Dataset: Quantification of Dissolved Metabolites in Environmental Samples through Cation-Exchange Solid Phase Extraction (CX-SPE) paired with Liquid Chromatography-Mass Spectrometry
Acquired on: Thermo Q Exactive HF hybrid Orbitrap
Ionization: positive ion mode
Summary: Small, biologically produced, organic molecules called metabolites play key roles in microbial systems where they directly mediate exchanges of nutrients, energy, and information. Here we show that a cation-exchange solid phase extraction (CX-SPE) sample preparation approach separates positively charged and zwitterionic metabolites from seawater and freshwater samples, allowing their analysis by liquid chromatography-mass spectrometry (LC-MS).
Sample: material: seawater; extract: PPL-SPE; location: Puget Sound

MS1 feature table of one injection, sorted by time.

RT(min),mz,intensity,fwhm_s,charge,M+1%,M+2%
8.63,237.076,2.4e4,31,-,-,-
8.63,532.720,2.0e4,11,-,-,-
8.66,256.059,3.8e4,41,-,-,-
8.66,228.159,2.1e4,11,-,-,-
8.66,141.051,2.1e4,31,-,-,-
8.66,211.867,1.9e4,10,-,-,-
8.66,224.128,1.9e4,16,-,-,-
8.66,400.160,1.7e4,7,-,-,-
8.66,388.196,1.7e4,11,-,-,-
8.67,113.046,2.5e4,30,-,-,-
8.67,148.097,2.3e4,85,-,-,-
8.67,168.065,1.9e4,27,-,-,-
8.67,174.112,1.8e4,6,-,-,-
8.67,124.040,1.6e4,9,-,-,-
8.69,88.113,1.2e5,40,-,-,-
8.69,97.992,2.9e4,64,-,-,-
8.69,253.105,2.3e4,6,-,-,-
8.69,438.178,1.9e4,30,-,-,-
8.69,372.165,1.7e4,7,-,-,-
8.71,397.973,2.9e4,38,-,-,-
8.71,657.254,2.5e4,38,-,-,-
8.71,174.038,2.4e4,6,-,-,-
8.71,315.300,2.3e4,39,-,-,-
8.71,120.056,2.3e4,9,-,-,-
8.71,313.142,2.2e4,10,-,-,-
8.71,410.181,2.0e4,11,-,-,-
8.71,183.101,1.7e4,12,-,-,-
8.72,154.050,3.3e4,51,-,-,-
8.74,193.010,1.9e4,6,-,-,-
8.74,98.097,1.8e4,20,-,-,-
8.74,85.040,1.6e4,7,-,-,-
8.75,136.971,1.2e5,66,-,-,-
8.75,152.057,9.3e4,11,-,-,-
8.75,464.993,3.8e4,42,-,-,-
8.75,236.149,3.7e4,13,-,-,-
8.75,466.990,3.1e4,37,-,-,-
8.75,102.055,2.1e4,35,-,-,-
8.77,317.171,2.8e4,79,-,-,-
8.77,187.144,2.5e4,69,-,-,-
8.77,267.107,2.3e4,9,-,-,-
8.77,325.160,2.1e4,7,-,-,-
8.77,401.247,1.9e4,7,-,-,-
8.77,352.047,1.8e4,11,-,-,-
8.77,282.133,1.8e4,6,-,-,-
8.77,143.039,1.7e4,8,-,-,-
8.78,399.347,2.0e4,16,-,-,-
8.78,126.086,1.6e4,7,-,-,-
8.78,127.075,1.6e4,5,-,-,-
8.78,136.994,1.5e4,10,-,-,-
8.80,289.089,3.2e4,7,-,-,-
8.80,133.063,2.6e4,17,-,-,-
8.80,312.165,2.6e4,8,-,-,-
8.80,165.055,2.6e4,9,-,-,-
8.80,245.161,2.1e4,12,-,-,-
8.80,153.102,1.9e4,24,-,-,-
8.80,379.172,1.7e4,7,-,-,-
8.80,139.098,1.5e4,10,-,-,-
8.82,140.959,2.6e4,12,-,-,-
8.82,188.128,2.5e4,17,-,-,-
8.82,125.038,2.3e4,23,-,-,-
8.82,225.086,1.9e4,12,-,-,-
8.82,140.071,1.7e4,7,-,-,-
8.82,252.123,1.6e4,13,-,-,-
8.82,475.143,1.5e4,10,-,-,-
8.82,208.097,1.5e4,7,-,-,-
8.83,182.081,9.8e4,11,-,-,-
8.83,136.076,5.7e4,10,-,-,-
8.83,563.079,3.4e4,19,-,-,-
8.83,354.336,2.9e4,7,-,-,-
8.83,371.092,2.4e4,26,-,-,-
8.83,151.032,2.0e4,6,-,-,-
8.83,448.194,1.7e4,9,-,-,-
8.83,174.087,1.5e4,11,-,-,-
8.83,200.103,1.5e4,4,-,-,-
8.85,166.086,4.6e4,17,-,-,-
8.85,202.108,2.1e4,10,-,-,-
8.85,170.100,2.0e4,35,-,-,-
8.85,162.102,2.0e4,15,-,-,-
8.85,288.144,1.9e4,16,-,-,-
8.85,108.056,1.9e4,15,-,-,-
8.85,198.076,1.8e4,8,-,-,-
8.85,251.102,1.7e4,10,-,-,-
8.85,123.044,1.7e4,10,-,-,-
8.86,503.123,1.1e5,27,1,31,38
8.86,370.186,2.0e4,21,-,-,-
8.86,318.155,1.7e4,6,-,-,-
8.88,119.090,2.5e4,82,-,-,-
8.88,326.159,2.2e4,17,-,-,-
8.88,229.199,1.9e4,17,-,-,-
8.88,356.170,1.5e4,6,-,-,-
8.90,561.081,3.7e4,21,-,-,-
8.90,469.704,2.5e4,8,-,-,-
8.90,266.102,2.1e4,23,-,-,-
8.90,238.108,2.0e4,27,-,-,-
8.90,143.118,2.0e4,6,-,-,-
8.90,382.200,1.5e4,9,-,-,-
8.91,397.580,2.9e4,17,-,-,-
8.91,398.578,2.3e4,15,-,-,-
8.91,313.142,2.2e4,15,-,-,-
8.91,158.118,2.2e4,37,-,-,-
